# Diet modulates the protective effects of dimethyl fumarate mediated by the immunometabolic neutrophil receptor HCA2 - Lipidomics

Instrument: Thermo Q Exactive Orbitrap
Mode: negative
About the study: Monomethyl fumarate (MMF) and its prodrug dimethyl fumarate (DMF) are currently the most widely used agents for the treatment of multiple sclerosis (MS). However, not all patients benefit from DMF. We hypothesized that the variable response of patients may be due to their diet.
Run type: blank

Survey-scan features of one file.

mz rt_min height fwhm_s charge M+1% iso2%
571.870 30.80 1.6e4 22 - - -
1196.735 30.82 2.8e4 9 - - -
1112.741 30.82 2.6e4 54 - - -
1334.148 30.82 2.5e4 21 - - -
1215.805 30.82 2.3e4 14 - - -
684.748 30.82 2.1e4 57 - - -
562.900 30.82 2.0e4 27 - - -
740.850 30.82 2.0e4 29 - - -
903.844 30.82 1.9e4 9 - - -
1380.184 30.82 1.9e4 13 - - -
311.202 30.82 1.9e4 21 - - -
916.631 30.82 1.8e4 40 - - -
604.872 30.82 1.6e4 20 - - -
891.725 30.82 1.6e4 11 - - -
700.913 30.82 1.4e4 7 - - -
846.586 30.84 2.1e4 14 - - -
1273.764 30.84 1.8e4 15 - - -
1128.750 30.84 1.8e4 11 - - -
697.401 30.84 1.7e4 42 - - -
905.737 30.84 1.3e4 12 3 126 -
1071.823 30.87 2.2e4 14 - - -
938.708 30.87 1.8e4 7 - - -
1296.805 30.89 2.0e4 19 - - -
959.712 30.89 1.8e4 7 - - -
808.881 30.89 1.6e4 7 - - -
1044.835 30.91 2.3e4 14 - - -
1057.783 30.91 2.1e4 11 - - -
1022.800 30.91 2.0e4 37 - - -
896.837 30.91 1.9e4 25 - - -
956.709 30.91 1.9e4 17 - - -
1279.086 30.91 1.8e4 10 - - -
1138.785 30.94 2.8e4 10 - - -
987.069 30.94 2.1e4 60 - - -
797.852 30.94 2.0e4 9 - - -
937.838 30.94 1.9e4 10 - - -
780.493 30.94 1.9e4 52 - - -
1028.789 30.94 1.9e4 15 - - -
865.839 30.94 1.7e4 18 - - -
868.358 30.94 1.3e4 12 - - -
1025.804 30.96 2.6e4 11 - - -
1268.055 30.96 2.5e4 52 - - -
991.810 30.96 2.4e4 39 - - -
966.739 30.96 2.3e4 17 - - -
808.838 30.96 2.1e4 31 - - -
692.792 30.96 1.9e4 10 - - -
714.929 30.99 2.6e4 69 - - -
604.873 30.99 2.5e4 9 - - -
1059.799 30.99 2.5e4 63 - - -
1296.087 30.99 2.4e4 68 - - -
1128.899 30.99 2.4e4 17 - - -
799.824 30.99 2.3e4 35 - - -
526.895 30.99 2.0e4 27 - - -
1099.869 30.99 2.0e4 22 - - -
1386.683 30.99 1.9e4 7 - - -
521.894 30.99 1.9e4 14 - - -
788.814 30.99 1.8e4 10 - - -
1082.813 31.01 2.6e4 101 - - -
835.857 31.01 2.4e4 30 - - -
1147.817 31.01 2.4e4 79 - - -
751.466 31.01 2.0e4 71 - - -
500.853 31.01 1.8e4 9 - - -
410.813 31.01 1.7e4 13 - - -
784.536 31.01 1.6e4 11 - - -
1417.238 31.03 2.4e4 15 - - -
1030.818 31.03 2.4e4 5 - - -
1052.829 31.03 1.7e4 11 - - -
297.153 31.05 2.3e4 126 - - -
783.105 31.05 2.2e4 13 - - -
1462.707 31.05 2.1e4 15 - - -
1012.842 31.07 2.0e4 13 - - -
984.841 31.07 1.9e4 15 - - -
740.895 31.07 1.8e4 5 - - -
1361.176 31.09 2.2e4 18 - - -
801.863 31.09 2.0e4 8 - - -
759.370 31.09 2.0e4 13 - - -
1379.178 31.09 1.5e4 5 - - -
1218.784 31.11 2.0e4 12 - - -
889.884 31.11 1.9e4 15 - - -
511.885 31.11 1.7e4 17 - - -
830.338 31.11 1.6e4 11 - - -
1100.799 31.13 2.5e4 8 - - -
1001.814 31.13 2.3e4 31 - - -
1205.776 31.13 1.8e4 15 - - -
564.937 31.13 1.7e4 16 - - -
903.843 31.13 1.4e4 11 - - -
1044.752 31.16 2.4e4 47 - - -
1138.784 31.16 2.3e4 7 - - -
1184.962 31.16 2.3e4 52 - - -
1274.757 31.16 2.3e4 18 - - -
1055.787 31.16 2.1e4 9 - - -
311.202 31.16 1.9e4 17 - - -
704.897 31.18 2.6e4 16 - - -
846.585 31.18 2.2e4 22 - - -
1098.866 31.18 2.2e4 65 - - -
374.907 31.18 1.9e4 13 - - -
672.862 31.18 1.9e4 31 - - -
639.340 31.18 1.9e4 12 - - -
309.175 31.18 1.5e4 15 - - -
1307.117 31.21 2.1e4 14 - - -
379.157 31.21 1.9e4 8 - - -
699.480 31.21 1.8e4 29 - - -
1138.931 31.21 1.5e4 10 - - -
1109.028 31.21 1.5e4 12 - - -
1042.807 31.23 2.2e4 31 - - -
480.955 31.23 2.1e4 61 - - -
808.881 31.23 2.0e4 32 - - -
632.925 31.23 1.7e4 23 - - -
857.826 31.25 2.2e4 7 - - -
1156.930 31.25 2.0e4 27 - - -
566.130 31.27 2.0e4 60 - - -
735.461 31.30 2.6e4 15 - - -
672.411 31.30 2.6e4 20 - - -
662.418 31.30 2.5e4 137 - - -
688.741 31.30 2.4e4 48 - - -
656.717 31.30 2.3e4 10 - - -
684.748 31.30 2.3e4 33 - - -
674.726 31.30 2.2e4 77 - - -
410.813 31.30 2.0e4 9 - - -
716.462 31.30 2.0e4 10 - - -
757.544 31.30 1.9e4 20 - - -
834.557 31.30 1.8e4 11 - - -
984.842 31.30 1.8e4 12 - - -
725.853 31.30 1.6e4 15 - - -
469.782 31.32 2.7e4 161 - - -
575.864 31.32 2.6e4 129 - - -
688.431 31.32 2.5e4 15 - - -
756.505 31.32 2.4e4 74 - - -
434.894 31.32 2.3e4 177 - - -
746.512 31.32 2.3e4 82 - - -
1296.806 31.32 2.2e4 19 - - -
701.446 31.32 2.2e4 7 3 98 -
910.678 31.32 2.2e4 75 - - -
521.893 31.32 2.0e4 10 - - -
718.446 31.32 1.9e4 11 - - -
928.680 31.32 1.8e4 15 - - -
901.653 31.32 1.7e4 9 - - -
507.876 31.34 2.3e4 30 - - -
821.499 31.34 2.3e4 56 - - -
700.913 31.34 2.1e4 23 - - -
1296.089 31.34 2.0e4 24 - - -
1217.781 31.34 2.0e4 15 - - -
1109.898 31.34 1.8e4 16 - - -
873.621 31.34 1.7e4 14 - - -
1128.900 31.34 1.7e4 10 - - -
808.524 31.34 1.4e4 11 - - -
571.870 31.34 1.4e4 25 - - -
312.172 31.34 1.4e4 15 - - -
500.853 31.36 1.9e4 18 - - -
1269.054 31.36 1.9e4 27 - - -
760.780 31.36 1.7e4 18 - - -
1215.803 31.39 2.4e4 15 - - -
519.150 31.39 2.1e4 8 - - -
1241.023 31.39 1.9e4 22 - - -
719.484 31.39 1.4e4 15 - - -
797.852 31.41 2.0e4 20 - - -
993.808 31.41 1.8e4 9 - - -
1194.997 31.41 1.7e4 28 - - -
1127.900 31.43 2.2e4 39 - - -
767.869 31.43 2.0e4 30 - - -
604.873 31.43 1.7e4 22 - - -
774.371 31.45 1.9e4 14 - - -
784.537 31.45 1.8e4 14 - - -
845.589 31.47 2.7e4 282 - - -
966.740 31.47 2.2e4 31 - - -
837.752 31.47 1.4e4 21 - - -
1150.800 31.50 2.4e4 14 - - -
265.148 31.50 1.8e4 14 - - -
562.899 31.50 1.6e4 18 - - -
959.713 31.50 1.5e4 10 - - -
1361.175 31.52 2.5e4 27 - - -
1099.869 31.52 2.3e4 13 - - -
1206.771 31.52 2.3e4 34 - - -
799.824 31.52 2.3e4 49 - - -
672.862 31.52 2.0e4 23 - - -
944.856 31.52 1.7e4 7 - - -
1044.837 31.52 1.6e4 8 - - -
1038.816 31.55 2.7e4 14 - - -
1333.145 31.55 2.6e4 19 - - -
774.544 31.55 2.5e4 29 - - -
497.169 31.55 2.5e4 169 - - -
1192.759 31.55 2.3e4 18 - - -
1353.752 31.55 2.2e4 14 - - -
691.452 31.55 2.0e4 70 - - -
867.812 31.57 2.1e4 61 - - -
916.631 31.57 1.9e4 12 - - -
902.351 31.57 1.9e4 11 - - -
650.776 31.57 1.9e4 10 - - -
987.069 31.59 2.3e4 37 - - -
1307.116 31.59 1.7e4 13 - - -
957.817 31.61 2.0e4 15 - - -
956.710 31.61 2.0e4 11 - - -
479.803 31.61 1.9e4 11 - - -
1071.822 31.64 2.5e4 36 - - -
685.867 31.64 2.5e4 44 - - -
516.797 31.64 1.8e4 14 - - -
1223.026 31.66 2.3e4 23 - - -
933.827 31.66 2.1e4 15 - - -
1060.762 31.66 2.1e4 18 - - -
990.784 31.66 2.0e4 20 - - -
1005.825 31.66 2.0e4 12 - - -
